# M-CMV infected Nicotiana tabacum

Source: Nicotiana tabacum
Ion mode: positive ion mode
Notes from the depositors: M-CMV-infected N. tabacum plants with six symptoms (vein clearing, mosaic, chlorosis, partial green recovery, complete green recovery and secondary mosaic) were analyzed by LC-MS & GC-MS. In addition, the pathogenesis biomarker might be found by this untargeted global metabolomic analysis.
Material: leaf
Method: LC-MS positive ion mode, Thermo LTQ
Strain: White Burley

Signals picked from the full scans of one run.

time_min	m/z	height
4.72	660.4	1.8e4
4.72	245.2	1.3e4
4.73	339.3	3.2e4
4.73	681.5	1.2e4
4.73	682.5	1.0e4
4.74	365.4	4.8e4
4.74	234.2	4.5e4
4.74	343.3	2.5e4
4.74	338.3	2.0e4
4.74	437.4	1.1e4
4.74	544.7	1.0e4
4.75	179.3	2.1e4
4.75	470.5	1.3e4
4.75	688.5	1.2e4
4.75	449.3	1.1e4
4.75	593.5	4.2e4
4.75	587.7	3.8e4
4.75	501.4	3.3e4
4.75	370.2	3.3e4
4.75	565.5	1.6e4
4.75	649.5	1.5e4
4.75	611.5	1.4e4
4.75	569.5	1.2e4
4.75	870.5	1.0e4
4.75	617.4	9.5e3
4.76	173.1	2.9e4
4.76	831.6	1.8e4
4.76	883.2	1.3e4
4.76	858.4	1.2e4
4.76	824.9	1.2e4
4.76	403.4	9.8e3
4.77	221.2	4.7e4
4.77	213.1	3.8e4
4.77	820.7	3.6e4
4.77	803.4	2.4e4
4.77	215.3	2.2e4
4.77	541.5	2.1e4
4.77	849.6	1.7e4
4.77	447.4	1.7e4
4.77	817.4	1.5e4
4.77	963.7	1.2e4
4.77	859.5	1.1e4
4.77	835.6	1.0e4
4.77	95.2	4.6e4
4.77	816.4	1.1e4
4.77	743.6	1.1e4
4.78	496.5	2.4e4
4.78	685.6	2.3e4
4.78	386.3	2.1e4
4.78	340.4	1.6e4
4.78	263.3	1.4e4
4.78	441.1	1.1e4
4.78	609.5	1.1e4
4.78	997.8	1.1e4
4.78	477.3	1.1e4
4.79	391.3	5.7e4
4.79	691.6	4.2e4
4.79	686.4	2.8e4
4.79	518.3	2.2e4
4.79	456.3	1.8e4
4.79	489.4	1.6e4
4.79	493.5	1.6e4
4.79	689.5	1.4e4
4.79	567.6	1.4e4
4.79	435.4	1.2e4
4.79	749.9	1.1e4
4.79	864.8	1.1e4
4.79	144.1	1.1e4
4.79	690.9	9.8e3
4.79	670.4	9.6e3
4.80	427.4	3.8e4
4.80	362.4	3.6e4
4.80	422.3	3.5e4
4.80	488.5	2.0e4
4.80	560.3	1.7e4
4.80	906.7	1.5e4
4.80	214.3	4.8e4
4.80	873.5	3.6e4
4.80	975.7	2.2e4
4.80	850.6	1.6e4
4.80	668.7	1.0e4
4.81	851.4	5.7e4
4.81	356.2	3.1e4
4.81	545.6	2.2e4
4.81	494.5	1.8e4
4.82	527.6	5.7e4
4.82	979.6	2.4e4
4.82	852.1	2.0e4
4.82	891.4	1.9e4
4.82	904.9	1.7e4
4.82	889.4	1.2e4
4.82	633.5	1.2e4
4.82	913.5	1.1e4
4.82	108.0	1.1e4
4.82	213.2	3.6e4
4.82	231.3	3.0e4
4.82	570.3	2.9e4
4.82	575.5	2.7e4
4.82	321.2	2.6e4
4.82	293.3	2.5e4
4.82	594.5	2.3e4
4.82	373.3	2.3e4
4.82	680.2	1.9e4
4.82	459.5	1.7e4
4.82	988.2	1.7e4
4.82	322.2	1.5e4
4.82	936.1	1.4e4
4.82	880.0	1.4e4
4.82	961.7	1.3e4
4.82	909.3	1.3e4
4.82	882.4	1.2e4
4.82	720.7	1.0e4
4.82	415.3	1.0e4
4.82	894.8	1.0e4
4.82	935.0	1.0e4
4.82	759.6	1.0e4
4.82	557.6	1.0e4
4.82	574.4	9.5e3
4.82	367.4	9.5e3
4.83	220.2	3.6e4
4.83	543.5	3.3e4
4.83	863.1	2.4e4
4.83	454.3	2.3e4
4.83	521.4	2.0e4
4.83	984.7	2.0e4
4.83	610.4	1.8e4
4.83	669.4	1.8e4
4.83	320.4	1.6e4
4.83	383.3	1.4e4
4.83	623.5	1.3e4
4.83	526.6	1.1e4
4.83	916.1	9.7e3
4.83	607.3	9.6e3
4.84	500.3	3.6e4
4.84	956.2	2.1e4
4.84	946.0	1.2e4
4.84	445.4	1.1e4
4.84	603.5	1.0e4
4.84	579.6	1.0e4
4.84	453.6	9.9e3
4.84	505.5	3.5e4
4.84	881.5	1.6e4
4.84	429.3	1.0e4
4.85	268.2	4.3e4
4.85	504.5	1.7e4
4.85	273.3	1.5e4
4.86	522.3	1.7e4
4.86	695.6	1.3e4
4.86	675.0	1.0e4
4.86	327.3	1.0e4
4.86	917.6	9.7e3
4.86	97.8	5.5e4
4.86	885.7	9.8e3
4.87	334.4	1.7e4
4.87	540.4	1.1e4
4.88	450.3	3.1e4
4.88	358.2	2.9e4
4.88	455.4	2.5e4
4.88	541.3	1.7e4
4.88	693.6	1.3e4
4.88	671.6	1.0e4
4.89	250.2	5.0e4
4.89	575.5	1.3e4
4.89	876.5	1.6e4
4.89	587.5	1.4e4
4.89	726.3	1.2e4
4.89	583.6	1.2e4
4.89	577.5	1.1e4
4.89	613.4	9.9e3
4.90	581.5	2.6e4
4.90	396.3	2.5e4
4.90	619.6	2.2e4
4.90	586.2	2.2e4
4.90	423.5	1.4e4
4.90	614.3	1.4e4
4.90	576.4	1.3e4
4.90	931.4	1.2e4
4.92	319.3	5.6e4
4.92	462.4	2.1e4
4.92	461.5	2.0e4
4.92	531.6	1.9e4
4.92	439.4	1.5e4
4.92	463.4	1.3e4
4.92	532.5	1.1e4
4.92	643.2	1.0e4
4.92	340.2	5.9e4
4.92	322.2	4.9e4
4.92	542.1	4.2e4
4.92	547.5	2.6e4
4.92	585.1	1.6e4
4.92	300.3	1.1e4
4.92	667.3	1.1e4
4.93	286.5	3.6e4
4.93	223.2	2.9e4
4.93	835.9	2.2e4
4.93	569.5	1.2e4
4.93	261.2	1.1e4
4.93	408.3	9.9e3
4.93	983.0	9.6e3
4.94	642.7	2.5e4
4.94	762.2	2.4e4
4.94	730.9	1.3e4
4.94	592.6	1.3e4
4.94	137.1	1.3e4
4.94	664.6	1.2e4
4.94	440.3	1.0e4
4.94	762.7	5.1e4
4.94	502.3	4.2e4
4.94	524.1	3.1e4
4.94	309.3	2.7e4
4.94	506.8	2.6e4
4.94	761.6	1.8e4
4.94	689.6	1.7e4
4.94	536.3	1.4e4
4.94	772.0	1.2e4
4.94	727.5	1.2e4
4.94	621.0	1.2e4
4.94	637.0	1.1e4
4.94	453.4	1.1e4
4.94	457.7	1.0e4
4.94	460.5	9.5e3
4.95	778.3	1.6e4
4.95	728.6	1.5e4
4.95	192.2	1.3e4
4.95	631.5	1.0e4
4.95	651.2	9.9e3
4.96	359.4	5.8e4
4.96	450.3	3.0e4
4.96	247.3	2.9e4
4.96	729.3	2.1e4
4.96	335.3	2.0e4
4.96	607.5	1.7e4
4.96	687.4	1.6e4
4.96	611.3	1.6e4
4.96	684.2	1.5e4
4.96	538.3	1.5e4
4.96	667.7	1.1e4
4.96	471.1	1.1e4
4.96	748.1	1.0e4
4.96	668.4	1.0e4
4.96	603.3	9.8e3
4.96	734.4	5.7e4
4.96	739.5	4.7e4
4.96	587.6	3.1e4
4.96	403.6	2.8e4
4.96	653.6	2.5e4
4.96	555.5	2.3e4
4.96	554.4	1.9e4
4.96	648.0	1.8e4
4.96	730.4	1.8e4
4.96	731.5	1.7e4
4.96	449.4	1.5e4
4.97	346.5	4.4e4
4.97	734.0	2.8e4
4.97	347.6	2.7e4
4.97	615.5	2.6e4
4.97	599.6	2.4e4
4.97	617.6	1.7e4
4.97	620.4	9.9e3
4.98	547.5	4.9e4
4.98	401.5	2.7e4
4.98	542.4	1.9e4
4.98	390.6	1.7e4
4.98	600.6	1.7e4
4.98	248.2	1.6e4
4.98	763.9	1.4e4
4.98	406.4	1.2e4
4.98	385.4	1.1e4
4.98	596.9	1.0e4
4.98	350.5	9.8e3
4.98	443.5	5.2e4
4.98	438.0	3.4e4
4.98	375.4	2.6e4
4.98	501.6	2.5e4
4.98	675.7	1.8e4
4.98	242.3	1.8e4
4.98	834.6	1.7e4
4.98	583.5	1.4e4
4.98	584.6	1.4e4
4.98	585.5	1.0e4
4.99	343.4	3.8e4
4.99	575.2	2.0e4
4.99	326.8	1.6e4
4.99	344.3	1.6e4
5.00	996.3	5.2e4
5.00	235.1	2.6e4
5.00	505.5	2.1e4
5.00	342.3	1.8e4
5.00	882.0	1.3e4
5.00	257.3	9.7e3
5.01	633.5	2.1e4
5.01	500.2	1.4e4
5.01	737.5	1.3e4
5.01	561.6	1.2e4
5.01	905.6	1.1e4
5.01	436.4	1.0e4
5.01	623.5	1.0e4
5.01	424.3	9.8e3
5.01	331.3	5.1e4
5.01	998.1	2.7e4
5.01	457.4	2.1e4
5.01	628.4	1.7e4
5.01	629.5	1.2e4
5.01	460.5	1.0e4
5.02	992.1	4.0e4
5.02	271.3	2.8e4
5.02	322.2	2.8e4
5.02	291.3	2.7e4
5.03	272.4	4.4e4
5.03	244.1	3.9e4
5.03	266.2	3.1e4
5.03	815.7	3.0e4
5.03	718.4	1.9e4
5.03	723.7	1.5e4
5.03	392.4	1.4e4
5.03	383.7	1.3e4
5.03	699.6	1.3e4
5.03	641.3	1.2e4
5.03	635.8	1.2e4
5.03	573.3	1.1e4
5.03	162.1	1.0e4
5.03	194.2	9.7e3
5.03	318.5	3.5e4
5.03	429.3	1.0e4
5.03	636.5	9.7e3
5.04	360.5	3.4e4
5.04	251.3	3.3e4
5.04	670.7	2.6e4
5.04	716.3	1.5e4
5.04	520.3	1.2e4
5.04	252.3	1.0e4
5.05	991.3	4.4e4
5.05	334.4	3.2e4
5.05	374.4	2.5e4
5.05	418.4	2.4e4
5.05	298.5	2.2e4
5.05	237.2	1.4e4
5.05	665.5	1.3e4
5.05	699.1	1.2e4
5.05	711.5	1.2e4
5.05	810.7	1.0e4
5.05	692.7	1.0e4
5.06	335.4	3.4e4
5.06	365.4	1.7e4
5.06	793.5	1.2e4
5.06	579.4	1.1e4
5.06	792.7	1.0e4
5.06	611.2	9.6e3
5.06	432.1	3.5e4
5.06	638.3	1.7e4
5.06	423.5	1.2e4
5.07	257.3	3.1e4
5.07	883.3	1.4e4
5.07	458.3	1.3e4
5.07	882.3	1.2e4
5.07	522.7	9.7e3
5.08	317.2	4.6e4
5.08	626.4	3.9e4
5.08	598.2	2.6e4
5.08	527.5	2.0e4
5.08	603.4	1.9e4
5.08	627.2	1.9e4
5.08	423.4	1.5e4
5.08	314.4	1.4e4
5.08	352.4	1.4e4
5.09	250.2	1.7e4
5.09	625.6	1.6e4
5.09	422.6	1.0e4
5.09	446.3	9.7e3
5.09	502.3	3.7e4
5.09	376.5	2.2e4
5.09	469.4	2.1e4
5.09	651.6	1.8e4
5.09	485.4	1.6e4
5.09	300.4	1.6e4
5.09	655.4	1.6e4
5.09	731.5	1.1e4
5.09	904.1	1.0e4
5.09	599.9	9.7e3
5.10	381.3	5.7e4
5.10	504.3	3.1e4
5.10	885.8	1.7e4
5.10	865.1	1.6e4
5.10	637.6	1.5e4
5.10	709.8	1.3e4
5.10	539.4	1.2e4
5.10	863.0	1.1e4
5.10	476.5	9.7e3
5.10	833.3	9.7e3
5.10	624.0	9.7e3
5.10	636.5	9.6e3
5.11	358.6	4.0e4
5.11	320.3	1.7e4
5.11	122.9	1.7e4
5.11	716.7	1.2e4
5.11	665.2	1.1e4
5.11	733.7	1.8e4
5.11	606.6	1.1e4
5.11	667.6	1.0e4
5.11	424.5	9.6e3
